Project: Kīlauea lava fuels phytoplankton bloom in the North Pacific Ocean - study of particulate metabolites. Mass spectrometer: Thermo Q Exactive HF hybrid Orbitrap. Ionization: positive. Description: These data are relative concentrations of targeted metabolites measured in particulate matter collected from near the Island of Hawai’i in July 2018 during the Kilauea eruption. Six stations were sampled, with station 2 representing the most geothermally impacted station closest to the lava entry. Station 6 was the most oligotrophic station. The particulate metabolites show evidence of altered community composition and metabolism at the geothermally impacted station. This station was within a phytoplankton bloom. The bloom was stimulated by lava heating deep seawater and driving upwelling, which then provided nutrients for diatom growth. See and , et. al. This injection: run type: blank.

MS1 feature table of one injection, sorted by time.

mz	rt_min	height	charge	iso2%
99.0141	11.04	3.8e4	-	-
200.9911	11.04	3.6e4	-	-
319.9368	11.06	4.8e4	-	-
131.0350	11.06	4.7e4	-	-
111.0231	11.07	3.7e4	-	-
330.3367	11.07	1.1e5	1	-
222.5785	11.07	5.8e4	-	-
209.0768	11.08	7.1e4	-	-
102.0268	11.09	6.2e4	-	-
94.5462	11.10	9.8e4	-	-
102.3009	11.10	3.3e4	-	-
169.0088	11.10	5.7e4	-	-
190.0582	11.11	3.4e4	-	-
99.0141	11.12	3.8e4	-	-
181.0415	11.12	3.4e4	-	-
188.5634	11.13	1.4e5	-	-
124.0414	11.13	5.5e4	-	-
419.8082	11.14	3.7e4	-	-
226.0121	11.14	3.3e4	-	-
131.0351	11.14	5.0e4	-	-
102.0917	11.15	6.5e4	-	-
222.5803	11.15	5.1e4	-	-
156.9907	11.15	1.7e5	-	-
94.5462	11.15	1.3e5	-	-
111.0236	11.15	4.4e4	-	-
309.9079	11.17	1.2e5	-	-
141.9836	11.17	5.3e4	-	-
307.9109	11.17	1.5e5	-	-
95.0496	11.18	9.4e4	-	-
99.0140	11.18	3.7e4	-	-
102.0416	11.18	7.7e4	-	-
112.5197	11.18	3.6e4	-	-
102.3008	11.19	3.6e4	-	-
101.7686	11.19	3.3e4	-	-
125.0455	11.20	5.7e4	-	-
99.0141	11.20	3.5e4	-	-
147.0309	11.21	3.9e5	-	-
90.0089	11.21	3.1e4	-	-
94.5464	11.21	1.3e5	-	-
188.5634	11.21	1.3e5	-	-
149.0234	11.22	2.6e5	-	-
299.2582	11.22	6.3e4	-	-
102.0420	11.23	8.5e4	-	-
110.0289	11.23	3.6e4	-	-
156.9906	11.25	1.8e5	-	-
141.9836	11.25	5.6e4	-	-
214.9832	11.25	3.8e4	-	-
222.5799	11.26	4.8e4	-	-
95.0496	11.27	1.0e5	-	-
102.0917	11.28	6.9e4	-	-
131.0350	11.28	5.0e4	-	-
184.9331	11.28	3.3e4	-	-
94.5471	11.28	9.3e4	-	-
129.0405	11.29	5.8e4	-	-
141.9835	11.29	4.4e4	-	-
102.0917	11.30	6.9e4	-	-
111.5222	11.30	6.0e4	-	-
144.9954	11.30	4.2e4	-	-
496.4212	11.30	3.4e4	-	-
102.0274	11.31	5.9e4	-	-
200.9911	11.31	3.6e4	-	-
102.0421	11.31	6.6e4	-	-
111.5380	11.31	4.1e4	-	-
146.5187	11.32	4.2e4	-	-
111.0236	11.32	3.6e4	-	-
452.3949	11.34	8.4e4	1	-
95.0496	11.34	7.3e4	-	-
126.5423	11.34	5.7e4	-	-
103.9559	11.34	2.3e5	-	-
94.5462	11.34	1.3e5	-	-
164.0669	11.35	5.4e5	-	-
124.5437	11.35	4.3e5	-	-
156.9907	11.35	1.6e5	-	-
535.8387	11.35	8.8e4	-	-
303.8839	11.35	8.7e4	-	-
494.8120	11.35	6.5e4	-	-
228.9332	11.35	4.5e4	-	-
122.5570	11.35	3.7e4	-	-
141.9836	11.36	7.6e4	-	-
408.3686	11.37	1.7e5	1	-
413.3238	11.37	4.3e4	-	-
111.0235	11.37	4.2e4	-	-
214.9862	11.37	6.2e4	-	-
391.3420	11.38	6.3e4	-	-
364.3422	11.39	8.0e4	1	-
95.0496	11.41	9.9e4	-	-
211.9876	11.41	7.3e4	-	-
369.2978	11.41	4.7e4	-	-
128.1072	11.41	3.2e4	-	-
122.5381	11.41	4.0e4	-	-
188.5635	11.42	1.5e5	-	-
94.5463	11.42	1.0e5	-	-
102.0422	11.42	6.6e4	-	-
102.0275	11.42	6.5e4	-	-
131.0350	11.42	4.6e4	-	-
403.2327	11.43	3.3e4	-	-
95.0496	11.43	9.8e4	-	-
209.0768	11.43	7.3e4	-	-
222.5781	11.45	5.6e4	-	-
141.9835	11.45	4.5e4	-	-
